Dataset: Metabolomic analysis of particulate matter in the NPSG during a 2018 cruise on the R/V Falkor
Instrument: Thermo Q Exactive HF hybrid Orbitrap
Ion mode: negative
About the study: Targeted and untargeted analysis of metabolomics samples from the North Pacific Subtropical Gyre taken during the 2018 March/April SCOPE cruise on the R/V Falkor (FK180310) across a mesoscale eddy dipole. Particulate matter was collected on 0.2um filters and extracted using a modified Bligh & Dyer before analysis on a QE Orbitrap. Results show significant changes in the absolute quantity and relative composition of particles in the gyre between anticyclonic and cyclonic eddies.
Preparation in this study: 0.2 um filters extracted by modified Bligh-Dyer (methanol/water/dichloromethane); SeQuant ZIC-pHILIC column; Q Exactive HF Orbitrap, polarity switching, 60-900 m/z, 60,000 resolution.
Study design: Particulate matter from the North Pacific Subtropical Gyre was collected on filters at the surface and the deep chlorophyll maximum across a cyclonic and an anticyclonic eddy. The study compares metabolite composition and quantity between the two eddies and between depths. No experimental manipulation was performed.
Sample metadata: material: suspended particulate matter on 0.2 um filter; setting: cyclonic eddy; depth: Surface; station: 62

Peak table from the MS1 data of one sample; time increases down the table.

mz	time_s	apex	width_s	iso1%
103.998	708	7.7e4	9	-
136.051	709	3.9e5	10	-
90.009	709	2.0e5	12	-
172.062	709	1.6e5	10	-
108.019	709	1.4e5	12	-
97.040	709	1.3e5	19	-
137.035	709	1.2e5	11	-
142.962	709	7.8e4	9	-
157.015	710	1.2e5	41	-
179.056	710	1.0e5	19	-
60.967	712	4.6e5	8	-
60.974	712	1.6e5	27	-
155.999	712	1.4e5	58	-
102.988	712	1.1e5	23	-
103.039	712	9.1e4	4	-
172.976	713	2.5e5	63	-
61.009	713	1.6e5	21	-
60.869	714	4.5e5	16	-
339.904	714	2.0e5	25	-
99.019	714	9.7e4	7	-
337.906	715	5.7e5	146	-
98.024	715	2.1e5	42	-
114.018	715	1.2e5	6	-
256.236	715	8.0e4	11	-
68.013	716	5.0e5	6	-
65.013	716	4.5e5	6	-
82.029	716	4.1e5	6	-
92.024	716	3.5e5	8	-
131.035	716	3.0e5	5	-
111.055	716	2.7e5	7	-
65.997	716	2.3e5	7	-
138.066	716	1.9e5	13	-
95.024	716	1.8e5	10	-
96.056	716	1.6e5	9	-
101.034	716	1.5e5	100	-
111.019	716	1.3e5	6	-
146.035	716	1.1e5	7	-
133.984	717	3.2e5	187	-
66.009	717	2.9e5	5	-
187.061	717	1.5e5	21	-
89.023	717	1.4e5	24	-
144.056	717	1.1e5	17	-
138.019	717	8.3e4	20	-
156.942	718	9.7e4	28	-
347.040	719	1.7e5	31	-
173.008	721	2.5e5	18	-
217.108	721	1.1e5	6	-
333.155	722	1.2e5	8	-
60.974	722	1.7e5	23	-
60.979	722	1.5e5	21	-
165.019	723	3.8e5	11	-
115.003	723	1.2e5	24	-
180.957	726	1.5e5	19	-
61.004	726	1.3e5	9	-
141.965	727	1.0e5	11	-
189.040	727	7.7e4	6	-
206.952	728	1.4e5	77	-
190.974	729	3.1e5	123	-
61.027	731	2.6e5	44	-
171.138	731	9.6e4	11	-
121.040	731	7.3e4	14	-
61.017	732	4.7e5	6	-
203.092	732	1.3e5	12	-
213.149	733	1.7e5	6	-
138.066	733	1.7e5	20	-
65.997	733	1.6e5	7	-
243.124	733	1.2e5	38	-
245.103	733	9.9e4	28	-
138.019	733	7.1e4	9	-
110.035	734	1.2e5	15	-
97.039	734	1.1e5	6	-
187.061	735	1.6e5	16	-
149.994	735	1.1e5	21	-
227.304	736	1.7e5	29	-
156.942	736	1.4e5	13	-
238.949	737	1.5e5	61	-
102.988	737	1.2e5	17	-
174.974	737	1.1e5	6	-
244.925	737	9.8e4	8	-
60.974	738	1.6e5	36	-
61.009	738	1.2e5	17	-
63.999	738	1.2e5	13	-
273.134	739	1.2e5	16	-
155.999	740	1.4e5	29	-
220.178	740	1.0e5	13	-
101.023	741	1.3e5	46	-
151.039	741	7.6e4	11	-
192.972	742	1.7e5	99	-
214.070	743	5.5e5	678	-
145.051	743	5.3e5	4	-
60.956	743	2.9e5	9	-
255.233	744	3.9e5	59	-
61.011	748	1.3e5	7	-
171.138	748	7.5e4	17	-
93.033	749	2.6e5	51	-
215.092	749	2.1e5	13	-
157.015	749	1.5e5	16	-
60.870	750	4.7e5	12	-
131.035	750	2.5e5	8	-
124.051	751	1.8e5	41	-
